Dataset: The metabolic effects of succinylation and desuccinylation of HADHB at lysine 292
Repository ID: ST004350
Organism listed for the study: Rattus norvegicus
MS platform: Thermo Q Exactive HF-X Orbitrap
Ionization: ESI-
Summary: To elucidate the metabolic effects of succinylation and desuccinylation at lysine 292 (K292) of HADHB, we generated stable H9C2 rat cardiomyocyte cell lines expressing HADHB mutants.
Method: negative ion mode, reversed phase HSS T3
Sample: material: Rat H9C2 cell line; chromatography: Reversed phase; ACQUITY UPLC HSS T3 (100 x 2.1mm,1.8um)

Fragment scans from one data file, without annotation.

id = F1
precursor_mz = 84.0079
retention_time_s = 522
mz|relative abundance
56.0005|21
68.0007|82
84.0082|100

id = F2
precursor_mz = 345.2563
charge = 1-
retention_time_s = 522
mz|relative abundance
59.0127|15
61.9871|15
63.9616|13
79.9560|29
80.9639|100
94.9202|7
280.9839|42
283.2622|25
284.2665|41
285.2689|13

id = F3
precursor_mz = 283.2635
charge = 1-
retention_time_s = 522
mz|relative abundance
283.1093|2
283.1906|1
283.2059|1
283.2623|100
283.3390|1

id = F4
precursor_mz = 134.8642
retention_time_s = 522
mz|relative abundance
65.0134|1
80.9640|1
92.0238|7
99.9246|1
107.0355|4
134.8641|100

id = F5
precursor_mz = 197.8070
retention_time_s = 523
mz|relative abundance
61.9870|2
65.0133|4
96.9589|2
106.0401|2
126.9039|2
130.0392|3
156.0563|4
157.0510|3
160.8413|39
162.8371|100
171.0663|4
197.8063|46

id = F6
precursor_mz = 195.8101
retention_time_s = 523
mz|relative abundance
84.0083|2
96.9589|3
106.0404|2
113.0195|3
114.0260|2
130.9918|7
158.8454|2
160.8414|100
169.0501|3
195.8087|33

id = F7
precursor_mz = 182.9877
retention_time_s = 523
mz|relative abundance
68.9944|56
112.9849|100
123.0074|6
139.1119|3
143.0474|4
153.0053|6
156.0547|2
157.0518|3

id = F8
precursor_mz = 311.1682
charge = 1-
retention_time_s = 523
mz|relative abundance
96.9592|1
170.0029|1
183.0122|19
184.0187|5
197.0263|1
198.0336|1
216.0090|1
311.1676|100

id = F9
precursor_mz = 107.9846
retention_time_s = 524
mz|relative abundance
64.0056|4
65.0133|100
65.9974|15
66.0090|4
66.0169|11
67.0292|20
79.9561|26
80.9640|4
81.0446|3
82.0287|5
107.9833|4

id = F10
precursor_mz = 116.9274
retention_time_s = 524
mz|relative abundance
59.0127|1
73.0286|1
99.9247|16
100.9252|1
116.9269|100

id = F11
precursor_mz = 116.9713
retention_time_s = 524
mz|relative abundance
59.0127|4
73.0286|3
99.9247|100
100.9252|6

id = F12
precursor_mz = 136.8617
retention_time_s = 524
mz|relative abundance
78.9577|1
79.9562|1
92.0238|1
93.0270|1
93.0337|3
93.0441|2
94.0284|1
108.0207|3
109.0280|1
120.9592|1
136.8616|100

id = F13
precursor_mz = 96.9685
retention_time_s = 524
mz|relative abundance
78.9577|100
79.9560|6

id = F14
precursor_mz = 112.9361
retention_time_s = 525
mz|relative abundance
57.0336|5
59.0127|4
68.0006|5
68.9944|100
69.0332|3
70.0290|3
71.0125|2
79.9560|8
85.0284|15
112.9357|48

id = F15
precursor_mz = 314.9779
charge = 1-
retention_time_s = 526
mz|relative abundance
59.0127|100
188.9855|14
232.9755|19

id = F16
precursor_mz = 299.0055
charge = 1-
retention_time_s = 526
mz|relative abundance
59.0127|100
78.9577|4
101.0232|2
132.9813|2
174.9906|48
183.0125|4
184.0155|4
217.0008|87
218.0061|3
282.9960|5

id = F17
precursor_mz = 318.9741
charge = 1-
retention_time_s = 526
mz|relative abundance
59.0127|100
60.0162|4
78.9577|4
79.9558|3
80.9641|6
141.0154|4
142.8746|3
186.8844|2
191.9820|2
192.9790|3
209.9459|4
235.9747|2
236.9691|6

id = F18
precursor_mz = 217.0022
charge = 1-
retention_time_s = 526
mz|relative abundance
59.0127|100
132.9810|3
174.9906|31
217.0007|10

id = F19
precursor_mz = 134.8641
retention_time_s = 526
mz|relative abundance
65.0133|3
92.0246|84
106.0416|2
107.0354|11
107.0482|6
134.8640|100

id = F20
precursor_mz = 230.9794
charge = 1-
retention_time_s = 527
mz|relative abundance
59.0127|100
186.9901|4
187.9877|3

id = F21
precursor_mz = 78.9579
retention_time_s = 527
mz|relative abundance
63.9616|1
78.9577|100

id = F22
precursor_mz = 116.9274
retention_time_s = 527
mz|relative abundance
73.0285|1
74.0234|1
99.9248|15
100.9253|1
116.9270|100

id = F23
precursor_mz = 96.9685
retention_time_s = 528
mz|relative abundance
78.9577|100
96.9681|19

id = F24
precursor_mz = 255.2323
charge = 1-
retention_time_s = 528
mz|relative abundance
78.9578|1
255.2321|100

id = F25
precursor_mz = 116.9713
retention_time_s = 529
mz|relative abundance
73.0286|6
74.0236|5
99.9247|100
100.9252|5

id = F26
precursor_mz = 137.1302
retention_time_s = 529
mz|relative abundance
59.0127|1
77.9647|1
77.9824|1
78.9580|3
79.9560|2
91.0414|1
92.0247|1
93.0338|17
94.0291|4
94.0359|1
94.9798|1
96.0440|1
108.0206|19
109.0280|2
109.0353|1
110.0234|1
120.9592|1
123.0320|1
137.1302|100

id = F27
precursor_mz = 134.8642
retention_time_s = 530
mz|relative abundance
65.0134|3
92.0247|91
106.0414|3
107.0355|13
107.0483|9
133.0140|2
134.8640|100

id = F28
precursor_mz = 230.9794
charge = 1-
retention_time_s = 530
mz|relative abundance
59.0127|100
186.8779|3
186.9905|5
187.9881|2

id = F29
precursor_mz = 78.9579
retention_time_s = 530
mz|relative abundance
63.9611|1
78.9577|100

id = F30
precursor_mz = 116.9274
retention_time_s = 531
mz|relative abundance
73.0281|1
99.9249|15
100.9242|1
116.9271|100

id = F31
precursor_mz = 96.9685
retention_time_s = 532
mz|relative abundance
78.9577|100
96.9681|20

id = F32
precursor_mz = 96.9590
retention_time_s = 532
mz|relative abundance
78.9577|100
96.9589|24

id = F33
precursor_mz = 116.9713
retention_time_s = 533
mz|relative abundance
99.9247|100
100.9252|4

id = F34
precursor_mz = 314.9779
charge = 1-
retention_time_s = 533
mz|relative abundance
59.0127|100
78.9577|5
188.9852|14
232.9751|20
255.2313|3

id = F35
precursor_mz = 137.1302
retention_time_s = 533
mz|relative abundance
58.0285|1
59.0127|1
77.9647|7
78.9578|7
79.9561|3
91.0181|1
91.0414|1
91.1245|1
92.0238|1
93.0338|22
94.0291|4
94.0359|1
94.9798|2
95.9743|3
96.9589|1
96.9866|1
99.9248|1
108.0207|22
109.0280|2
120.9593|5
123.0320|1
137.1302|100

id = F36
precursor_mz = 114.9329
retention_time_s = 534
mz|relative abundance
59.0127|3
66.0337|1
71.0125|1
71.0491|6
97.0286|1
97.9306|14
114.9331|100

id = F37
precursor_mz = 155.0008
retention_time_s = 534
mz|relative abundance
59.0127|90
72.9917|4
74.0235|4
78.9577|64
83.0492|2
96.9681|100
111.0438|3
111.0802|3
112.0392|3
136.9166|13

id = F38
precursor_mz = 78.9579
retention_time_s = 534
mz|relative abundance
78.9577|100

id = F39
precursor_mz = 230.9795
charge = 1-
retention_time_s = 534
mz|relative abundance
59.0127|100
78.9577|4
99.9248|5
156.8677|2
170.8921|2
186.8783|11
186.9879|4
187.9884|3
188.8576|2

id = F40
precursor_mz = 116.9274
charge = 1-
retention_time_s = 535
mz|relative abundance
99.9249|15
100.9254|1
116.9271|100

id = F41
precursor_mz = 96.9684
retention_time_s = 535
mz|relative abundance
78.9577|100
96.9681|20

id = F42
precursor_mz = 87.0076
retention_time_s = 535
mz|relative abundance
59.0127|6
67.8984|2
72.9918|2
87.0075|100

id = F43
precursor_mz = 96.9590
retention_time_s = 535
mz|relative abundance
78.9577|100
96.9589|25

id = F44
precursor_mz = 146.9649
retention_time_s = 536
mz|relative abundance
59.0127|2
61.9871|100
89.0230|3
102.0547|4

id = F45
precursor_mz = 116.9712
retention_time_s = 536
mz|relative abundance
99.9248|100
100.9253|6

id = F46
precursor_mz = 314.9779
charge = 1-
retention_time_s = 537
mz|relative abundance
59.0127|100
78.9577|9
96.9681|3
188.9853|12
232.9752|17
255.2311|4

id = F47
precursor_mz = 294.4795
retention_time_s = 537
mz|relative abundance
59.0127|74
61.9871|11
78.9578|100
96.9589|2
103.9192|9
116.9271|12
121.0278|13
134.0458|56
168.9190|12
178.8703|4
183.9218|3
196.8927|3
208.9480|3
211.9103|4
212.9113|6
242.9021|7
250.9616|2
252.8501|4
256.9214|2
276.7587|9
276.8132|3
280.8620|31

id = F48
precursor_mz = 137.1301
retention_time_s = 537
mz|relative abundance
58.0285|1
59.0127|1
59.9524|1
77.9646|5
78.9577|6
79.9560|2
82.0286|1
91.0181|1
91.0414|1
93.0337|23
94.0291|3
94.0359|1
95.9753|3
96.9589|1
99.9249|4
100.9241|1
108.0206|24
109.0281|3
110.0234|1
120.9589|3
123.0320|1
137.1301|100

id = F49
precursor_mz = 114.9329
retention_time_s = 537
mz|relative abundance
59.0127|2
71.0492|3
97.0286|1
97.9306|14
114.9331|100

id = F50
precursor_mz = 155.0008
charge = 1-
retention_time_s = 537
mz|relative abundance
59.0127|85
72.9917|4
74.0236|3
78.9577|62
83.0493|3
85.0283|2
96.9681|100
111.0439|3
111.0804|3
112.0391|4
136.9166|12

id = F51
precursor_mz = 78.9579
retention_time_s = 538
mz|relative abundance
78.9577|100

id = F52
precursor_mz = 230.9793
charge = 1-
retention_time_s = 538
mz|relative abundance
59.0127|100
78.9578|5
99.9248|10
156.8676|3
170.8918|3
186.8783|22
186.9879|5
187.8779|2
187.9886|2
188.8578|4

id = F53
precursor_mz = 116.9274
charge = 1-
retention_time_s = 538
mz|relative abundance
99.9248|15
100.9242|1
116.9271|100

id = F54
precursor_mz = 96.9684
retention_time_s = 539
mz|relative abundance
78.9577|100
96.9681|20

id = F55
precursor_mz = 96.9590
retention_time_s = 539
mz|relative abundance
78.9577|100
96.9589|30

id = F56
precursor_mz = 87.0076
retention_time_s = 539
mz|relative abundance
59.0127|5
71.0125|2
80.8742|2
87.0074|100

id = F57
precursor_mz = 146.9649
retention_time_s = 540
mz|relative abundance
59.0127|3
61.9872|100
89.0232|7
102.0546|5
128.0346|3

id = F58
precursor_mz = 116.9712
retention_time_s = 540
mz|relative abundance
99.9247|100
100.9253|5

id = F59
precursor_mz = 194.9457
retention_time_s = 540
mz|relative abundance
59.0128|4
61.9871|4
75.0076|2
78.9578|37
87.0405|3
88.0137|7
88.0474|8
89.0204|14
89.0539|3
90.0264|2
96.9682|100
112.0139|9
113.0197|22
114.0260|14
130.9919|3
150.9236|3
152.9965|5
158.9228|3
160.8416|41
176.9351|4

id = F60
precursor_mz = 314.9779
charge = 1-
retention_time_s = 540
mz|relative abundance
59.0127|100
78.9577|11
96.9681|4
188.9857|13
232.9757|17
255.2318|3
278.7560|2

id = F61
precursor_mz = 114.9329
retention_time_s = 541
mz|relative abundance
59.0127|2
71.0491|4
97.0286|1
97.9306|14
114.9331|100

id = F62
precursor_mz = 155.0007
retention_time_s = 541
mz|relative abundance
59.0127|100
72.9918|4
74.0237|2
78.9578|62
83.0495|2
85.0284|2
96.9589|16
96.9681|98
111.0439|3
111.0807|4
112.0392|3
136.9167|12

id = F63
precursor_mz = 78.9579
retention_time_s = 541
mz|relative abundance
78.9577|100
